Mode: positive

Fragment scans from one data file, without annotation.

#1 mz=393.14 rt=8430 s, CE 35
148.87:46 320.86:44 348.88:59 349.95:67 351.79:75 364.84:44 366.82:49 369.59:52 374.83:71 392.94:100

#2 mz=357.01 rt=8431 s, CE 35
269.03:31 284.94:34 286.71:100 297.14:17 312.90:34 314.95:18 331.38:22 332.93:15 339.05:39 356.85:83

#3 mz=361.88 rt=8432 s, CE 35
245.04:28 288.93:27 316.78:42 317.92:100 318.87:40 335.68:38 338.94:28 343.21:29 343.97:32 361.78:70

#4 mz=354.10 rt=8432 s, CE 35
263.86:22 282.24:20 282.97:28 309.92:58 313.00:27 327.76:41 330.20:31 330.94:29 335.92:100 342.03:29

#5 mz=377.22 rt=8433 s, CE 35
304.94:24 332.64:100 333.81:70 335.88:40 348.85:22 350.71:31 351.60:24 353.76:56 358.88:75 367.63:22

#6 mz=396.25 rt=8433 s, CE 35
277.89:50 321.91:100 339.36:27 339.99:73 351.83:45 352.91:34 354.77:30 372.89:27 377.95:43 386.81:25

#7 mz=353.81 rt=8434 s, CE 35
309.82:74 312.06:81 313.03:36 327.90:69 329.86:74 330.83:46 335.15:65 335.92:100 344.67:33 354.03:65

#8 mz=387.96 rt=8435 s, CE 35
316.04:31 343.97:47 344.93:33 346.89:45 361.89:36 362.89:33 364.52:60 370.13:66 378.11:29 387.91:100

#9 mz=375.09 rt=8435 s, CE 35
312.91:26 315.99:26 330.22:42 330.85:72 331.87:34 333.84:63 348.86:39 351.77:60 356.85:100 366.51:35

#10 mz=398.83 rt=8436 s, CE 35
311.21:31 338.17:30 341.90:38 354.99:58 357.06:52 372.66:40 374.78:35 380.05:58 380.95:43 398.75:100

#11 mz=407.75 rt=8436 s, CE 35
317.90:100 335.79:37 350.08:27 362.95:31 363.83:31 365.97:33 379.72:19 383.85:27 388.74:30 407.85:37

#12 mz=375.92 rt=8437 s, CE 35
246.89:43 316.16:46 331.97:100 332.91:64 347.98:53 349.69:43 352.76:40 357.38:43 358.00:45 376.05:50

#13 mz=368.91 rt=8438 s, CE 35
298.83:25 324.16:32 324.92:42 327.10:21 328.08:27 340.91:22 342.76:24 345.78:23 350.97:39 368.64:100

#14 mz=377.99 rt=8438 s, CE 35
318.83:28 321.98:62 333.13:63 333.91:87 334.95:41 336.84:43 349.94:36 351.90:31 359.83:54 377.68:100

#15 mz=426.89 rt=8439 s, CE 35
352.82:25 382.62:92 383.83:45 384.88:31 400.80:64 401.77:27 408.16:39 408.83:49 418.27:47 426.82:100

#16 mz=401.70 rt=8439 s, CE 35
329.97:35 340.94:34 356.98:44 357.93:59 360.01:52 374.64:32 377.75:55 383.03:69 392.05:34 401.78:100

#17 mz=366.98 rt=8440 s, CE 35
322.90:44 323.87:24 325.80:17 340.82:52 343.78:30 348.07:18 348.94:47 361.42:18 362.19:17 366.93:100

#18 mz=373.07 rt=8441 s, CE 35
258.94:22 260.03:23 327.97:32 329.02:35 330.06:28 332.00:32 349.86:33 354.71:48 362.66:22 372.83:100

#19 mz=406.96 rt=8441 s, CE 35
316.87:61 317.80:50 334.13:34 335.05:23 362.23:27 362.92:40 365.84:24 388.24:30 388.93:46 406.75:100

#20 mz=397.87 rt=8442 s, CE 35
310.12:33 320.94:37 323.14:42 340.95:42 354.03:34 356.14:100 373.85:67 378.99:32 379.85:60 397.87:73

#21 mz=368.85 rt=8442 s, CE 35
311.90:41 323.92:43 324.91:95 326.87:100 342.68:42 345.02:46 350.07:46 351.04:69 359.08:51 368.89:82

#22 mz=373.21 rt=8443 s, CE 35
313.13:37 329.09:60 331.77:46 346.88:34 349.05:38 349.82:73 354.93:100 357.03:87 362.57:37 363.84:30

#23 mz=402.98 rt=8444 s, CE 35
342.93:29 358.82:60 359.73:30 360.87:33 361.79:30 378.01:31 379.87:33 383.82:25 384.85:43 402.94:100

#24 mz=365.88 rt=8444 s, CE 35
307.96:31 321.02:36 321.89:99 324.90:34 339.91:65 340.93:43 342.08:30 347.23:47 348.03:49 365.65:100

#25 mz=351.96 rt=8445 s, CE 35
281.68:32 282.36:70 307.83:100 310.02:37 325.54:42 326.97:25 328.87:52 333.29:34 334.00:24 351.92:79

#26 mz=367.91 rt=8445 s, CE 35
297.82:18 323.91:43 326.01:21 326.92:22 341.29:26 343.82:21 344.93:26 349.29:28 350.01:28 367.93:100

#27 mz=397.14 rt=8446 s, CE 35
321.05:37 323.00:41 340.99:24 353.04:56 355.99:41 370.76:29 373.90:30 378.90:47 387.83:42 396.95:100

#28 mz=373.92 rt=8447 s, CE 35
313.07:11 330.03:25 330.88:11 332.86:12 347.96:11 350.24:11 350.96:23 355.92:14 357.17:100 373.83:29

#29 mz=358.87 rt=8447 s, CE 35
270.07:46 287.93:100 298.99:48 299.92:37 313.97:44 315.12:49 329.93:39 335.87:36 340.04:50 358.95:61

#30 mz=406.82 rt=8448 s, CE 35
316.70:88 334.11:42 362.10:34 362.97:55 364.82:35 365.88:38 381.77:40 387.85:50 388.91:47 406.80:100

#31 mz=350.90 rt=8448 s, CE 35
274.93:38 292.09:38 306.62:98 307.80:69 309.99:34 324.93:61 326.92:41 327.75:100 332.95:42 350.84:81

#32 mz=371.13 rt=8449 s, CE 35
326.89:35 327.96:13 329.90:18 344.82:25 345.88:13 347.74:50 352.85:46 355.14:96 360.55:14 370.79:100

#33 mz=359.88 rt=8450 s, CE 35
286.89:29 289.05:33 300.40:27 315.88:42 316.94:27 318.10:28 318.86:26 336.87:27 341.05:36 359.74:100

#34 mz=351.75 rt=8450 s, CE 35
274.83:47 282.21:42 294.99:37 306.88:58 307.80:96 309.92:71 325.79:65 327.83:81 332.93:100 334.04:40

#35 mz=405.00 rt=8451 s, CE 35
332.01:26 359.91:31 360.96:62 361.90:44 363.91:44 379.63:26 381.61:47 386.23:26 386.91:46 404.78:100

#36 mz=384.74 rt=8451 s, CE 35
310.06:29 311.92:37 339.98:48 340.89:66 342.89:49 360.75:36 361.65:43 366.01:68 366.87:65 384.84:100

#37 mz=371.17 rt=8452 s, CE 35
326.92:28 327.82:11 329.90:19 344.55:17 347.80:29 352.82:32 355.13:100 361.72:14 365.75:12 370.88:50

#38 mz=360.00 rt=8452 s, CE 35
287.98:39 289.04:43 303.94:42 315.90:74 316.94:46 318.92:52 333.73:66 336.55:82 341.66:95 359.90:100

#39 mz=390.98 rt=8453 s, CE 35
317.92:29 347.01:46 347.95:31 349.04:16 349.93:27 362.80:17 364.63:21 367.73:30 372.87:63 390.73:100

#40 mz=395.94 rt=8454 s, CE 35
278.00:53 321.89:80 339.92:63 350.81:30 351.81:68 352.75:42 354.12:98 369.83:43 378.07:46 395.64:100

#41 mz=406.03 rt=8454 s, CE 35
315.67:26 333.02:20 361.99:39 362.95:19 364.08:22 364.83:37 379.82:24 382.79:19 387.86:40 405.66:100

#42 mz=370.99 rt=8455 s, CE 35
296.58:22 310.09:27 313.83:23 326.78:55 327.98:30 347.90:37 351.71:25 353.01:43 355.19:68 370.90:100

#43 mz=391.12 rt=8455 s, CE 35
316.93:16 319.06:16 346.29:23 346.97:39 347.82:27 350.03:23 364.88:24 367.83:36 373.06:60 390.73:100

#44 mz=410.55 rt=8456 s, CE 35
319.70:40 320.82:57 335.81:48 365.77:56 366.91:72 368.92:53 386.72:44 391.89:100 392.80:40 410.73:51

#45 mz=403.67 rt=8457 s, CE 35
331.08:48 358.97:98 359.87:64 360.93:44 361.91:73 379.60:90 380.63:52 384.93:95 385.97:70 403.74:100

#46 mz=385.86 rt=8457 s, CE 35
329.10:27 342.06:62 343.09:32 344.20:45 359.90:40 361.75:28 362.87:28 367.36:68 368.13:45 385.98:100

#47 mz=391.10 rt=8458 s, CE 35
300.77:18 317.92:19 346.69:69 347.89:26 349.97:24 364.76:29 365.83:23 367.77:32 372.93:60 390.82:100

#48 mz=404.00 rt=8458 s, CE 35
329.88:23 359.98:35 360.97:18 362.84:34 377.82:22 378.88:16 380.91:25 385.85:42 394.67:21 403.80:100

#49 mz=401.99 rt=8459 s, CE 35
329.93:27 358.00:51 359.02:29 360.08:26 360.92:64 375.89:40 377.86:37 378.93:75 383.72:99 401.95:100

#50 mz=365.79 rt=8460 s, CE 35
321.18:67 321.92:90 322.88:45 324.04:35 337.95:33 339.87:46 341.15:45 342.13:42 347.29:100 365.90:76

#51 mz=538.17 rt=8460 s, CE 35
281.11:28 282.02:31 283.11:14 298.72:46 299.77:38 300.78:24 416.08:6 417.17:5 519.90:100 521.09:61

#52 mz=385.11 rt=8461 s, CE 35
297.10:9 340.73:24 341.86:20 343.86:11 358.94:9 359.96:11 361.91:13 366.20:12 367.07:28 384.80:100

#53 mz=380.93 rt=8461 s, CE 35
291.05:25 323.96:40 336.90:41 337.84:25 352.60:27 354.86:23 357.74:25 362.23:48 363.08:45 380.84:100

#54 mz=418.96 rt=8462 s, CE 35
346.96:37 359.02:36 374.80:83 375.87:38 377.99:37 393.60:34 395.76:40 400.17:35 400.97:59 418.67:100

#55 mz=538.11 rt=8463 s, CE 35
281.06:29 282.06:27 282.98:16 298.19:8 298.87:36 299.85:39 300.73:18 519.20:6 519.88:100 520.96:54

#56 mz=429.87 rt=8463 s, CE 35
318.92:16 341.05:43 342.09:12 358.69:100 359.73:30 385.70:15 406.77:14 411.28:12 412.08:12 429.82:19

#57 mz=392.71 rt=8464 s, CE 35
148.92:100 149.91:44 279.94:49 347.79:73 348.84:61 349.82:50 350.95:54 368.85:42 374.02:88 392.93:49

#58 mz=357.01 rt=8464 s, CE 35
268.96:21 285.03:27 285.96:42 286.89:61 312.87:44 313.86:18 315.96:25 333.78:18 339.03:28 356.79:100

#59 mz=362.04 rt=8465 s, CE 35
289.84:17 316.80:23 317.85:100 318.89:45 335.63:22 336.80:18 338.02:15 338.81:21 343.78:42 361.80:72

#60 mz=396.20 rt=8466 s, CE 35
277.87:52 321.74:91 339.92:61 351.86:51 352.85:25 354.83:23 369.85:19 372.79:27 378.02:43 395.90:100

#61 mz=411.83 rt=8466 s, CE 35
367.06:26 367.89:86 368.87:43 370.12:42 385.55:100 386.96:23 387.88:24 392.99:20 393.95:17 411.84:45

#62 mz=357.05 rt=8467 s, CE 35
269.01:19 285.06:18 285.93:19 287.04:69 296.89:17 312.94:28 330.77:15 334.03:17 339.06:20 356.69:100

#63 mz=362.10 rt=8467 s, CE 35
289.82:23 316.85:21 317.87:100 318.84:43 335.69:38 336.81:29 338.26:24 343.86:38 352.81:29 361.89:61

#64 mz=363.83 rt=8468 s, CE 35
318.84:81 319.85:100 320.92:23 335.88:26 339.92:28 343.19:21 344.96:28 346.11:26 360.05:21 363.51:86

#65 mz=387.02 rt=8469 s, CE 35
313.97:21 314.91:26 327.45:22 343.06:58 345.38:33 346.64:19 361.84:37 363.84:37 368.90:52 386.96:100

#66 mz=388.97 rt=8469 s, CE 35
328.89:16 329.90:21 344.88:39 345.90:25 347.82:37 365.76:24 370.76:74 379.41:18 382.27:16 388.72:100

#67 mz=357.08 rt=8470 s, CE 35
269.01:19 285.02:17 286.03:18 286.90:59 312.75:37 315.88:20 330.83:15 333.70:12 339.11:28 356.81:100

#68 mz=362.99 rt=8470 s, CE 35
317.86:32 318.89:81 319.87:55 321.90:20 335.05:16 336.93:33 339.81:29 345.10:27 357.84:14 362.67:100

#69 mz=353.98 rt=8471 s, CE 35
279.99:22 283.02:44 309.80:56 311.98:24 312.89:35 327.85:30 330.90:35 335.23:38 336.09:47 353.87:100

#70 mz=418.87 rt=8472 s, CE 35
344.96:29 346.02:39 373.82:28 374.88:50 377.95:71 392.46:33 395.49:32 400.01:43 400.97:64 418.84:100

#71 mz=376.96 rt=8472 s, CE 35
304.93:35 331.99:72 332.85:90 333.85:65 335.92:61 348.81:46 350.84:41 353.74:29 358.95:54 376.96:100

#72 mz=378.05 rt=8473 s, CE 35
322.01:79 332.92:42 333.93:100 334.82:58 336.88:29 349.83:23 351.09:27 351.79:35 360.00:37 377.84:71

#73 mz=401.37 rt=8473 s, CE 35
328.96:33 356.83:47 357.93:46 358.83:31 359.95:82 375.74:29 377.10:48 377.72:80 382.92:100 391.68:47

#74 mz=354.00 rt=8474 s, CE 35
283.11:23 309.72:50 312.10:27 312.96:42 325.81:29 327.18:23 327.90:41 330.65:45 335.87:62 353.73:100

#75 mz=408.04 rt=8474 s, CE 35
317.82:100 318.81:33 335.18:37 335.98:22 363.81:30 364.84:25 366.95:28 379.60:21 389.95:32 407.66:63

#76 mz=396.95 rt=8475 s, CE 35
278.00:41 321.24:21 321.94:67 322.97:15 339.74:100 352.72:39 353.96:14 370.43:22 378.87:36 396.74:55

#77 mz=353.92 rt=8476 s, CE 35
283.02:51 309.86:54 311.06:32 312.98:38 327.62:34 328.88:38 330.78:53 335.21:57 336.06:74 353.93:100

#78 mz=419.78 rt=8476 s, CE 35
346.24:39 360.92:37 375.50:47 377.89:38 378.93:63 393.85:39 396.44:78 401.41:75 402.12:45 419.75:100

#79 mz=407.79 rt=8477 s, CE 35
317.23:25 317.97:100 334.82:24 335.75:68 348.78:23 362.91:33 363.91:45 365.96:36 388.98:34 407.90:54

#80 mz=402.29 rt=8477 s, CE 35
330.31:36 342.06:24 343.41:34 357.81:50 358.94:49 361.08:48 377.88:19 378.79:100 383.96:84 392.63:17

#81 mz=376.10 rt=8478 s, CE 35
330.82:21 331.88:76 332.89:30 334.88:24 347.84:27 349.79:21 350.78:20 352.77:48 357.95:40 375.93:100

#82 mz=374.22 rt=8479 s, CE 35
299.93:32 301.64:33 329.75:100 330.87:61 332.92:43 345.76:32 347.74:36 350.85:99 356.04:86 364.82:29

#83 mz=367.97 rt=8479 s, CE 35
297.88:25 311.09:22 323.86:41 327.06:21 341.75:26 342.86:34 344.85:31 349.94:70 362.71:20 367.85:100

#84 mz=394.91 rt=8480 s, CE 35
350.82:100 351.91:75 352.96:68 366.77:66 368.92:89 369.74:55 371.92:63 377.02:62 385.60:51 394.94:86

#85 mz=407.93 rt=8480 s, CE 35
317.92:100 318.86:20 335.08:23 335.83:35 363.05:15 364.03:21 379.81:25 381.69:24 382.71:15 407.69:28

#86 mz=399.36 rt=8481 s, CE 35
320.89:24 322.93:31 354.92:85 355.94:64 357.94:76 372.67:35 373.88:26 375.77:75 381.02:100 389.76:25

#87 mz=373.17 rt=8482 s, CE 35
315.15:35 328.86:73 329.82:56 331.98:67 346.62:69 349.82:79 355.06:57 357.13:100 362.84:37 363.72:45

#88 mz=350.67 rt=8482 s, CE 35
276.00:31 305.84:69 306.92:52 308.79:51 321.75:29 324.73:39 326.78:100 327.80:34 331.95:87 350.83:46

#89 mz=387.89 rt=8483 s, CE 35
314.79:46 316.30:68 343.87:62 345.03:44 346.56:43 363.19:48 364.82:59 369.21:57 370.05:51 387.94:100

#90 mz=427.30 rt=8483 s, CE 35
354.95:22 381.63:18 382.86:70 383.89:52 384.87:22 400.83:78 401.76:100 408.82:47 409.99:24 418.32:21

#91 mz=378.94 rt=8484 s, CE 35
267.03:34 306.83:25 322.06:100 323.08:63 334.04:35 335.08:92 352.71:41 355.95:30 360.94:26 378.98:88

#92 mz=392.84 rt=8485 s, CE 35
148.82:100 149.82:63 279.89:56 348.86:74 349.96:47 351.17:38 366.90:41 374.10:60 375.08:46 392.92:76

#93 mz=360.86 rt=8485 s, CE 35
289.69:33 301.12:36 316.13:46 316.99:46 317.88:48 318.98:35 334.87:34 337.81:37 342.26:33 360.84:100

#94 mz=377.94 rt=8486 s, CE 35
317.31:37 321.92:67 333.12:62 333.92:100 334.84:40 336.93:26 351.75:30 352.64:23 360.04:51 372.93:25

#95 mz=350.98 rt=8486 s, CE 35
306.85:75 307.85:36 308.88:30 309.94:30 322.92:41 324.75:75 325.73:28 327.94:75 333.03:51 350.94:100

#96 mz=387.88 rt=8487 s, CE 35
316.06:58 328.04:32 343.01:38 343.95:62 346.98:38 361.88:36 369.32:53 370.10:49 382.89:34 387.62:100

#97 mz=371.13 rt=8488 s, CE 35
326.85:30 327.90:19 329.60:28 344.67:17 347.74:44 352.98:43 354.68:18 355.28:100 361.91:16 370.89:95

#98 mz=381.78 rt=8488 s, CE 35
291.08:100 310.00:37 323.54:35 337.05:51 337.91:62 339.97:58 355.88:58 357.87:57 363.03:72 381.98:59

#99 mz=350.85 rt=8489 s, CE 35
290.91:39 306.86:63 307.77:43 308.96:34 324.82:37 326.82:37 327.97:58 332.19:47 333.00:51 350.86:100

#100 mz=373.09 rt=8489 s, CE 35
259.03:21 260.05:27 328.95:35 331.85:26 346.86:29 349.89:31 354.96:42 357.09:35 362.75:28 372.81:100
